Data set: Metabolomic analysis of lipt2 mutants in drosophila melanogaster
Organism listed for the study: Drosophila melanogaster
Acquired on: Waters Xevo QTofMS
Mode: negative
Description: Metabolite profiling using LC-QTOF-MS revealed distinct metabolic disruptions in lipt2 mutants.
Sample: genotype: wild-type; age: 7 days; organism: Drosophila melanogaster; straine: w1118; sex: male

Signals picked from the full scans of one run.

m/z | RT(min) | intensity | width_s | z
145.055 | 16.68 | 6.0e0 | 8 | -
267.235 | 16.69 | 1.2e1 | 6 | -
171.943 | 16.69 | 5.3e0 | 3 | -
104.035 | 16.71 | 7.3e0 | 19 | -
865.468 | 16.73 | 2.0e1 | 9 | -
164.021 | 16.74 | 3.5e1 | 20 | -
280.238 | 16.74 | 2.8e1 | 17 | -
549.364 | 16.74 | 2.1e1 | 8 | -
229.019 | 16.74 | 1.6e1 | 9 | -
269.255 | 16.74 | 1.3e1 | 8 | -
841.423 | 16.74 | 1.1e1 | 3 | -
181.068 | 16.75 | 1.5e1 | 10 | -
867.472 | 16.75 | 1.4e1 | 6 | -
789.465 | 16.75 | 1.1e1 | 10 | -
550.356 | 16.75 | 9.1e0 | 9 | -
91.004 | 16.76 | 1.9e1 | 18 | -
700.487 | 16.78 | 2.4e1 | 4 | -
892.574 | 16.79 | 3.6e1 | 5 | -
866.442 | 16.79 | 1.6e1 | 7 | -
737.464 | 16.80 | 3.5e1 | 11 | -
98.939 | 16.80 | 2.7e1 | 8 | -
308.230 | 16.80 | 1.8e1 | 13 | -
747.445 | 16.80 | 1.7e1 | 7 | -
806.632 | 16.80 | 1.4e1 | 16 | -
945.635 | 16.80 | 1.2e1 | 6 | -
368.365 | 16.80 | 9.3e0 | 8 | -
196.999 | 16.80 | 6.1e0 | 8 | -
850.514 | 16.81 | 3.0e1 | 11 | -
755.547 | 16.81 | 2.7e1 | 13 | -
833.443 | 16.81 | 1.0e1 | 6 | -
578.386 | 16.81 | 7.0e0 | 6 | -
267.015 | 16.81 | 4.1e0 | 5 | -
796.589 | 16.82 | 3.5e1 | 8 | -
849.526 | 16.82 | 3.3e1 | 5 | -
280.234 | 16.82 | 2.7e1 | 3 | -
695.517 | 16.82 | 1.1e1 | 13 | -
843.397 | 16.82 | 7.2e0 | 8 | -
700.469 | 16.85 | 3.5e1 | 8 | -
805.614 | 16.85 | 2.7e1 | 8 | -
227.198 | 16.85 | 2.3e1 | 7 | -
867.640 | 16.85 | 2.2e1 | 6 | -
61.990 | 16.85 | 1.1e1 | 8 | -
988.672 | 16.85 | 9.7e0 | 8 | -
74.939 | 16.85 | 6.1e0 | 5 | -
537.351 | 16.85 | 4.1e0 | 5 | -
161.912 | 16.86 | 2.0e1 | 8 | -
198.861 | 16.86 | 1.6e1 | 4 | -
599.521 | 16.86 | 1.5e1 | 4 | -
267.239 | 16.86 | 9.1e0 | 8 | -
157.010 | 16.87 | 2.2e1 | 11 | -
137.036 | 16.87 | 2.2e1 | 8 | -
128.035 | 16.87 | 1.5e1 | 6 | -
150.022 | 16.87 | 5.1e0 | 6 | -
865.455 | 16.88 | 2.3e1 | 12 | -
155.867 | 16.88 | 1.8e1 | 9 | -
115.003 | 16.88 | 1.4e1 | 13 | -
285.262 | 16.88 | 9.1e0 | 3 | -
152.877 | 16.88 | 8.1e0 | 7 | -
753.546 | 16.89 | 3.3e1 | 13 | -
661.447 | 16.89 | 2.9e1 | 3 | -
901.566 | 16.89 | 2.7e1 | 6 | -
819.637 | 16.89 | 2.7e1 | 6 | -
798.603 | 16.89 | 2.5e1 | 6 | -
747.438 | 16.89 | 2.0e1 | 8 | -
102.933 | 16.89 | 1.9e1 | 4 | -
221.088 | 16.89 | 1.2e1 | 6 | -
909.670 | 16.89 | 1.1e1 | 6 | -
919.699 | 16.89 | 7.7e0 | 7 | -
891.575 | 16.90 | 3.4e1 | 6 | -
367.358 | 16.90 | 3.3e1 | 16 | -
153.869 | 16.90 | 2.5e1 | 13 | -
282.249 | 16.90 | 2.3e1 | 14 | -
231.867 | 16.90 | 2.2e1 | 6 | -
662.431 | 16.90 | 1.6e1 | 6 | -
778.550 | 16.90 | 1.4e1 | 4 | -
391.285 | 16.90 | 1.1e1 | 5 | -
769.353 | 16.90 | 1.1e1 | 4 | -
117.022 | 16.90 | 7.1e0 | 6 | -
904.598 | 16.92 | 1.4e1 | 8 | -
90.029 | 16.92 | 1.4e1 | 11 | -
228.874 | 16.92 | 9.1e0 | 6 | -
868.647 | 16.92 | 8.8e0 | 5 | -
227.204 | 16.93 | 2.6e1 | 13 | -
901.579 | 16.93 | 2.4e1 | 10 | -
119.034 | 16.93 | 2.2e1 | 9 | -
605.446 | 16.93 | 2.2e1 | 9 | -
619.455 | 16.93 | 1.7e1 | 4 | -
202.861 | 16.93 | 8.5e0 | 5 | -
892.580 | 16.94 | 2.4e1 | 8 | -
329.276 | 16.94 | 1.1e1 | 7 | -
121.032 | 16.94 | 5.1e0 | 4 | -
754.558 | 16.95 | 1.9e1 | 4 | -
738.470 | 16.95 | 1.9e1 | 4 | -
866.449 | 16.95 | 1.7e1 | 8 | -
96.959 | 16.95 | 1.6e1 | 6 | -
173.006 | 16.95 | 6.1e0 | 6 | -
734.356 | 16.95 | 5.9e0 | 8 | -
399.967 | 16.95 | 5.1e0 | 6 | -
867.627 | 16.97 | 2.3e1 | 5 | -
87.009 | 16.97 | 2.1e1 | 9 | -
